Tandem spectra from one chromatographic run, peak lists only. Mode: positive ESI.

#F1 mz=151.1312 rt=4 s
115.051 6 | 120.078 9 | 132.003 6 | 132.077 5 | 134.096 51 | 135.103 100
135.133 6 | 136.107 11 | 149.018 5 | 149.118 4 | 151.130 18

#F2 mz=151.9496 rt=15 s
118.065 6 | 120.078 6 | 121.084 7 | 134.095 28 | 135.104 87 | 136.109 20
150.127 100

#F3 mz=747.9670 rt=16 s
128.067 100 | 129.070 7 | 260.954 7 | 308.943 6 | 310.989 8 | 341.026 8
392.908 5 | 434.820 9 | 463.918 8 | 471.061 4 | 476.989 4 | 478.964 5
512.900 10 | 532.850 8 | 537.805 5 | 547.401 7 | 557.992 6 | 579.920 5
600.058 8 | 602.010 7 | 612.845 5 | 644.003 12 | 667.971 5 | 684.741 6
693.948 5 | 705.979 17 | 707.233 5 | 723.977 4

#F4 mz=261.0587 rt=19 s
120.960 11 | 127.998 10 | 131.001 9 | 155.048 12 | 156.937 9 | 157.046 9
160.016 9 | 166.007 8 | 169.026 11 | 170.996 10 | 172.025 9 | 178.993 9
184.961 12 | 190.964 9 | 194.048 8 | 198.028 12 | 201.036 9 | 204.974 9
206.994 9 | 212.006 11 | 212.105 10 | 215.945 10 | 223.042 9 | 229.031 14
230.034 9 | 233.007 11 | 243.050 8 | 261.057 100

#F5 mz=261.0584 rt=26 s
102.938 9 | 110.977 12 | 128.962 12 | 130.057 13 | 141.014 10 | 141.064 13
154.065 14 | 156.981 11 | 165.124 9 | 173.011 12 | 180.983 9 | 189.953 11
192.999 10 | 200.945 15 | 201.965 12 | 217.956 10 | 218.954 18 | 219.952 9
226.117 11 | 228.081 9 | 231.030 9 | 237.933 10 | 239.076 10 | 242.045 12
243.051 19 | 258.993 22 | 259.040 26 | 261.056 100

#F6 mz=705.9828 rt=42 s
268.104 9 | 275.996 13 | 307.967 11 | 360.961 14 | 415.963 14 | 417.040 9
419.955 12 | 458.984 9 | 461.944 9 | 465.965 12 | 483.776 12 | 490.514 9
525.986 9 | 556.002 14 | 564.018 9 | 566.218 12 | 591.968 12 | 602.026 18
603.023 9 | 622.026 20 | 635.161 11 | 638.763 9 | 644.012 100 | 645.000 39
647.995 9 | 651.592 10 | 683.970 9 | 705.984 37

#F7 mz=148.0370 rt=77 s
86.972 11 | 106.001 11 | 108.075 12 | 110.096 11 | 110.979 14 | 116.050 11
124.014 11 | 128.986 9 | 132.004 34 | 134.098 27 | 135.103 100 | 138.090 6
146.059 10

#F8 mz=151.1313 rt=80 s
91.052 6 | 94.060 7 | 102.046 6 | 107.074 6 | 108.096 8 | 109.066 5
119.073 9 | 120.016 8 | 120.057 8 | 120.079 8 | 122.015 7 | 123.010 8
125.061 8 | 128.988 8 | 129.024 10 | 132.000 4 | 133.084 5 | 134.094 41
135.103 100 | 136.107 11 | 137.107 8 | 138.024 17 | 144.993 7 | 146.987 7
151.132 30

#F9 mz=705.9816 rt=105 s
158.030 8 | 226.955 9 | 255.991 8 | 270.953 7 | 331.965 11 | 365.855 13
374.046 11 | 397.950 8 | 413.977 7 | 435.980 7 | 455.979 7 | 464.836 7
468.524 7 | 531.280 8 | 549.190 7 | 561.921 9 | 574.464 11 | 599.946 7
602.022 31 | 603.960 8 | 617.035 8 | 622.022 7 | 644.012 100 | 645.020 24
646.016 11 | 663.770 10 | 685.949 8 | 686.033 9

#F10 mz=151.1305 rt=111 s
108.106 13 | 110.008 8 | 115.960 10 | 120.079 37 | 132.001 16 | 134.094 37
135.104 100 | 136.105 17 | 138.066 13 | 149.021 8 | 151.130 37

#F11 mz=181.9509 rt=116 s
95.973 19 | 96.944 11 | 97.967 17 | 101.949 35 | 108.003 10 | 113.967 10
114.951 17 | 119.959 18 | 120.986 7 | 121.058 14 | 123.085 18 | 126.093 13
140.974 10 | 141.958 100 | 142.954 19 | 142.999 16 | 143.035 20 | 149.011 17
152.068 20 | 152.100 18 | 153.143 12 | 158.003 24 | 159.968 13 | 160.906 14

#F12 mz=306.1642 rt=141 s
105.035 100 | 137.058 68 | 143.881 83 | 180.889 61 | 200.150 68 | 216.975 62
227.060 62 | 231.175 79 | 233.785 39 | 233.888 47 | 241.906 79 | 242.885 65
247.889 76 | 283.157 59 | 283.911 67 | 303.187 92

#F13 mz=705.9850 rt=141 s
250.872 12 | 322.951 7 | 324.989 12 | 326.943 9 | 332.926 9 | 344.833 10
347.006 9 | 368.933 7 | 400.857 12 | 401.236 7 | 411.910 9 | 498.947 9
517.987 8 | 538.017 7 | 538.996 6 | 540.911 14 | 562.016 10 | 586.360 9
587.353 7 | 602.015 16 | 603.017 9 | 616.165 11 | 637.958 8 | 639.955 10
644.007 100 | 644.126 9 | 645.013 37 | 649.236 11

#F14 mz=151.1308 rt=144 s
102.040 7 | 107.072 5 | 110.977 7 | 118.965 7 | 119.074 6 | 120.081 10
121.085 8 | 123.066 6 | 132.008 8 | 134.095 48 | 135.103 100 | 136.110 15
149.031 7 | 149.119 4 | 151.130 22

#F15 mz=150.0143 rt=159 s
91.052 8 | 104.007 4 | 104.054 8 | 105.031 5 | 106.062 5 | 119.996 7
120.077 11 | 121.082 4 | 122.096 8 | 132.004 11 | 133.004 8 | 134.095 36
134.955 6 | 135.103 100 | 135.930 6 | 136.062 4 | 136.108 12 | 136.969 8
148.112 7 | 150.011 5

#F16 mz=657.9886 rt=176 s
306.994 44 | 365.140 100 | 403.204 58 | 407.937 64 | 412.872 56 | 470.357 77
472.964 38 | 478.899 53 | 485.888 62 | 503.724 44 | 552.942 59 | 564.231 66
595.941 42 | 599.152 52 | 621.155 48 | 622.027 78 | 628.583 64 | 633.938 67
640.993 64 | 650.004 62

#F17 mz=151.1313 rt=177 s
91.052 10 | 106.008 10 | 106.061 13 | 108.081 13 | 110.006 12 | 120.080 33
121.084 10 | 122.096 12 | 131.067 10 | 132.002 12 | 132.995 10 | 134.007 15
134.095 63 | 135.103 100 | 136.106 9 | 137.109 9 | 137.142 7 | 141.997 5
151.129 38

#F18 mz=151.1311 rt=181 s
93.067 7 | 107.047 5 | 107.074 5 | 108.073 7 | 117.056 8 | 120.079 5
128.018 8 | 128.981 6 | 131.930 7 | 132.003 28 | 133.997 10 | 134.095 27
135.104 100 | 136.108 23 | 138.171 6 | 148.111 5 | 151.132 24

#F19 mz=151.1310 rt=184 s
95.072 8 | 110.005 6 | 112.004 6 | 120.022 11 | 120.079 7 | 121.898 4
128.986 8 | 129.018 8 | 130.892 5 | 132.003 9 | 134.094 57 | 135.103 100
136.108 34 | 146.026 8 | 151.131 15

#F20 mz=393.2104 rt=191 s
126.984 7 | 129.991 8 | 140.993 6 | 149.021 8 | 174.901 7 | 184.948 9
217.046 9 | 226.057 9 | 237.954 8 | 250.909 7 | 254.920 7 | 267.089 8
279.974 10 | 281.952 11 | 327.170 12 | 337.953 8 | 343.172 10 | 347.210 7
349.008 11 | 353.124 12 | 358.009 7 | 360.008 8 | 362.103 9 | 368.020 11
373.946 8 | 373.997 9 | 378.993 8 | 393.208 100

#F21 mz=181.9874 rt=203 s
97.968 46 | 101.948 44 | 101.973 40 | 112.956 46 | 113.961 50 | 115.052 100
116.057 38 | 134.092 27 | 136.074 32 | 137.959 39 | 140.052 58 | 141.959 43
159.960 82 | 163.008 43 | 168.073 46

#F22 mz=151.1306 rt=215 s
93.069 10 | 98.997 12 | 110.008 8 | 119.067 8 | 120.080 17 | 121.080 10
122.019 8 | 122.092 9 | 128.981 9 | 131.927 10 | 132.003 9 | 133.089 9
134.095 75 | 135.104 100 | 136.106 24 | 137.042 5 | 148.111 8 | 151.131 47

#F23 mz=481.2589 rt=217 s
168.977 5 | 189.014 6 | 232.008 6 | 243.115 4 | 284.105 8 | 287.092 8
294.029 4 | 299.026 8 | 312.915 5 | 330.270 3 | 339.033 10 | 367.032 8
384.968 5 | 385.914 3 | 386.943 8 | 393.433 8 | 404.892 5 | 417.065 6
435.148 7 | 440.787 7 | 440.883 5 | 441.310 5 | 457.906 8 | 464.111 3
479.125 6 | 481.259 100

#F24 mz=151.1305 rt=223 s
100.959 6 | 107.072 6 | 115.060 6 | 119.078 6 | 120.081 16 | 122.093 11
132.000 6 | 132.944 7 | 133.832 6 | 134.096 46 | 134.937 5 | 135.104 100
136.108 24 | 149.118 6 | 151.129 31

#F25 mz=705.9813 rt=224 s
183.112 8 | 197.907 8 | 290.003 13 | 307.999 16 | 345.972 11 | 404.932 11
428.247 10 | 431.916 10 | 435.945 9 | 457.941 11 | 471.934 8 | 534.850 14
548.841 11 | 550.414 14 | 562.002 9 | 567.853 13 | 572.001 9 | 585.975 11
602.029 10 | 613.397 17 | 617.950 8 | 622.027 9 | 644.012 100 | 644.998 17
645.860 8 | 657.979 8 | 662.925 9 | 663.048 8

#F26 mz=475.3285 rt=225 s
160.001 13 | 173.121 11 | 233.965 10 | 250.988 11 | 256.932 12 | 282.932 11
285.173 11 | 294.958 11 | 321.204 11 | 322.893 10 | 338.912 12 | 339.968 12
346.068 10 | 389.810 12 | 393.011 9 | 401.316 13 | 406.977 14 | 412.012 12
414.925 11 | 420.939 9 | 424.113 12 | 436.078 12 | 438.071 12 | 440.988 11
443.017 10 | 467.487 13 | 472.799 10 | 475.328 100

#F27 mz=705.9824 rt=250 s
300.901 12 | 311.948 12 | 321.904 12 | 399.051 9 | 422.979 10 | 430.073 12
438.096 11 | 441.301 11 | 442.925 9 | 455.971 10 | 467.242 13 | 474.419 9
480.957 10 | 506.838 12 | 544.880 15 | 593.965 12 | 596.510 9 | 599.824 11
622.021 11 | 634.881 10 | 639.961 10 | 644.012 100 | 645.011 12 | 646.001 12
646.029 12 | 648.530 11 | 704.098 9 | 705.972 10

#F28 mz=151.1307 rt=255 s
104.005 7 | 106.000 4 | 106.065 7 | 110.007 7 | 110.979 5 | 112.008 6
119.017 8 | 120.082 10 | 122.098 5 | 132.008 7 | 134.009 6 | 134.095 34
135.104 100 | 136.074 5 | 136.102 6 | 137.098 4 | 140.038 7 | 148.121 7
151.129 14

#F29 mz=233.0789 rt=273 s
113.963 14 | 119.985 11 | 128.986 13 | 144.001 8 | 160.074 11 | 181.055 8
181.988 9 | 186.989 14 | 187.071 6 | 192.936 6 | 193.996 10 | 202.011 14
206.087 7 | 207.031 16 | 210.956 10 | 211.005 8 | 212.015 11 | 212.079 8
212.943 11 | 215.136 11 | 228.003 7 | 233.079 100

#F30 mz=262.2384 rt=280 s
106.086 10 | 131.042 9 | 132.901 10 | 134.921 9 | 136.928 8 | 162.983 9
168.972 9 | 175.114 10 | 176.027 11 | 179.895 10 | 184.926 9 | 185.010 8
191.061 9 | 193.010 14 | 200.199 10 | 206.027 9 | 209.015 9 | 213.074 8
219.053 9 | 221.147 10 | 224.164 7 | 225.145 14 | 231.097 13 | 240.889 11
242.182 9 | 247.063 9 | 254.977 9 | 262.237 100

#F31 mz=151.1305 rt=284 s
90.976 4 | 106.065 6 | 107.070 4 | 115.956 5 | 117.071 5 | 118.069 6
120.080 16 | 121.085 5 | 122.098 6 | 130.026 5 | 132.003 6 | 134.096 36
135.103 100 | 136.107 11 | 137.109 4 | 148.119 7 | 151.130 14

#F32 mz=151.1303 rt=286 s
107.072 8 | 116.923 5 | 117.060 5 | 118.075 5 | 119.035 5 | 120.080 15
121.084 4 | 134.096 43 | 135.104 100 | 136.108 17 | 151.130 20

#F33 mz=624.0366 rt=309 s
393.970 5 | 413.978 4 | 475.994 5 | 477.988 5 | 540.007 12 | 558.017 5
622.030 100

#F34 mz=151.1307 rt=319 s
106.063 9 | 116.970 5 | 120.077 19 | 121.001 6 | 121.089 12 | 128.056 5
134.095 45 | 135.103 100 | 136.107 7 | 138.959 4 | 148.111 4 | 151.131 26

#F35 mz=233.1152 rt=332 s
109.008 60 | 112.101 32 | 123.081 70 | 130.999 82 | 132.007 99 | 132.960 89
142.945 64 | 143.946 49 | 151.034 100 | 165.009 32 | 168.920 52 | 172.033 74
179.036 55 | 181.991 70 | 190.951 67 | 191.972 55 | 192.999 53 | 194.015 36
201.064 97 | 211.983 73 | 214.917 70

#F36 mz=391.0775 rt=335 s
122.008 13 | 165.978 42 | 166.985 26 | 167.993 18 | 223.967 12 | 235.069 14
240.052 13 | 241.057 24 | 242.067 13 | 248.068 21 | 249.072 35 | 255.077 40
268.058 14 | 269.067 12 | 278.072 12 | 278.128 12 | 286.024 12 | 288.078 14
313.952 12 | 314.065 13 | 317.095 21 | 325.058 13 | 330.028 12 | 348.011 12
349.000 22 | 349.949 12 | 367.052 17 | 391.075 100

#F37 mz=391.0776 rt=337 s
133.103 8 | 165.978 14 | 166.985 14 | 227.940 9 | 241.059 9 | 242.068 8
248.066 16 | 250.076 8 | 253.064 8 | 254.079 12 | 255.073 13 | 257.073 8
260.057 13 | 261.068 8 | 264.066 8 | 264.095 8 | 269.072 17 | 270.067 9
270.970 8 | 278.076 13 | 278.920 8 | 302.073 9 | 307.989 8 | 325.208 8
328.977 9 | 332.054 13 | 350.999 8 | 391.076 100

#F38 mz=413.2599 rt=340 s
115.961 16 | 165.974 13 | 166.985 22 | 184.897 18 | 233.071 13 | 240.044 13
241.062 29 | 242.061 15 | 243.081 18 | 247.050 15 | 250.072 16 | 254.047 17
255.071 34 | 256.073 33 | 258.070 16 | 260.058 14 | 268.053 15 | 276.075 14
278.080 16 | 283.978 13 | 348.978 15 | 382.046 15 | 388.285 15 | 391.077 100
392.076 37 | 399.262 16 | 400.081 44 | 401.078 14

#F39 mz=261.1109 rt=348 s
114.949 10 | 128.948 13 | 132.921 10 | 136.925 11 | 145.044 10 | 149.006 7
155.018 7 | 156.922 12 | 178.916 5 | 179.004 8 | 179.964 24 | 182.948 10
183.029 7 | 187.122 10 | 192.983 11 | 193.033 9 | 197.977 9 | 198.950 6
204.101 9 | 216.047 12 | 220.937 10 | 223.009 12 | 223.982 13 | 232.940 6
238.000 10 | 239.948 7 | 259.146 9 | 261.110 100

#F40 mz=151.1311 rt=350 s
90.988 4 | 107.071 4 | 109.083 5 | 110.005 5 | 119.076 4 | 120.079 15
122.098 5 | 125.023 6 | 132.002 5 | 132.078 4 | 134.095 36 | 135.104 100
136.107 19 | 145.133 4 | 151.131 31

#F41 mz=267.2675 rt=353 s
160.901 85 | 174.967 100 | 203.110 91 | 243.103 100 | 248.159 96

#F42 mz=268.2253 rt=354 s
114.913 8 | 117.934 8 | 122.980 5 | 138.961 3 | 144.044 4 | 145.099 6
172.012 9 | 183.034 7 | 197.127 3 | 198.061 7 | 216.132 6 | 217.152 6
226.012 5 | 229.032 7 | 229.162 3 | 244.996 11 | 246.057 5 | 248.994 3
249.063 5 | 249.968 6 | 265.991 3 | 268.223 100

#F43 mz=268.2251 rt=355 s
128.939 9 | 135.008 7 | 149.130 8 | 156.964 8 | 162.978 7 | 177.021 6
178.999 7 | 197.124 10 | 216.162 5 | 225.220 10 | 226.905 8 | 230.091 8
253.109 8 | 266.163 6 | 266.186 7 | 268.224 100

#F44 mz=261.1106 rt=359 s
140.918 4 | 150.988 2 | 151.044 2 | 157.898 3 | 160.086 4 | 174.002 5
180.945 3 | 192.952 3 | 193.013 2 | 195.958 3 | 199.065 4 | 201.083 3
204.943 5 | 205.074 2 | 206.988 3 | 212.990 3 | 214.218 8 | 218.950 5
219.115 5 | 220.875 2 | 235.065 3 | 238.037 3 | 238.990 4 | 241.093 3
243.087 4 | 252.128 3 | 259.247 3 | 261.109 100

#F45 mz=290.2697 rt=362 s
102.092 10 | 128.896 8 | 136.921 9 | 160.924 13 | 174.002 10 | 189.921 11
200.199 9 | 204.155 9 | 204.999 10 | 206.039 8 | 209.107 8 | 214.911 18
228.230 50 | 228.912 9 | 228.972 8 | 229.231 11 | 230.991 11 | 231.136 10
240.920 11 | 241.093 6 | 247.987 8 | 248.021 11 | 263.013 12 | 272.854 7
275.167 8 | 275.718 7 | 278.717 14 | 290.269 100

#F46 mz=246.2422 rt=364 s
91.869 5 | 95.088 4 | 107.086 7 | 114.091 4 | 124.114 5 | 125.092 4
128.105 5 | 131.087 4 | 138.127 4 | 142.981 4 | 156.171 6 | 163.148 9
173.128 6 | 180.173 26 | 181.158 10 | 181.183 8 | 182.164 5 | 184.207 7
198.185 20 | 208.168 53 | 209.170 6 | 210.160 5 | 226.179 100 | 227.183 54
228.182 13 | 232.191 4 | 246.241 36

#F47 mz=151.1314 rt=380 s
120.080 18 | 122.095 4 | 134.096 39 | 135.104 100 | 136.106 15 | 148.111 4
151.129 26

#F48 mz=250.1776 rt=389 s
99.988 6 | 121.060 9 | 123.072 10 | 138.055 8 | 152.988 9 | 153.091 5
165.017 8 | 179.143 6 | 184.951 9 | 187.924 8 | 188.022 9 | 188.926 9
203.045 5 | 203.939 6 | 220.024 6 | 223.938 12 | 231.987 7 | 236.900 9
236.952 10 | 238.947 10 | 250.177 100

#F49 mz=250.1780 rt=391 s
115.956 8 | 128.982 7 | 130.064 9 | 150.134 6 | 162.922 7 | 166.932 9
170.996 7 | 175.974 4 | 184.946 9 | 184.981 9 | 185.103 8 | 185.919 5
188.019 6 | 192.983 6 | 200.923 7 | 202.053 10 | 206.917 9 | 207.003 9
208.026 6 | 209.093 6 | 215.051 10 | 219.867 6 | 225.974 8 | 228.945 9
232.995 6 | 233.117 13 | 235.023 9 | 250.178 100

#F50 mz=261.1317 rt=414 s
119.048 11 | 125.988 11 | 134.944 11 | 161.131 10 | 165.964 12 | 169.075 14
173.110 14 | 180.132 8 | 190.931 15 | 192.930 10 | 196.993 14 | 198.148 13
198.956 10 | 200.923 10 | 217.084 7 | 236.952 12 | 254.936 6 | 256.036 8
259.260 13 | 261.132 100

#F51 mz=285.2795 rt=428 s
105.080 65 | 114.911 35 | 130.069 69 | 138.964 53 | 157.109 69 | 165.969 84
166.981 76 | 175.038 69 | 195.054 83 | 199.116 48 | 227.142 100 | 228.100 69
239.203 91 | 241.913 73 | 242.252 60 | 252.141 71 | 257.095 60 | 258.232 80
264.931 64 | 270.237 53 | 283.154 57 | 285.283 69

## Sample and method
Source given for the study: mixed oral bacterial isolates
Mass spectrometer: maXis
Material: biofilm extract
Dataset: LCMS data from oral isolates during in vitro metabolism of sugar and lactate
Accession: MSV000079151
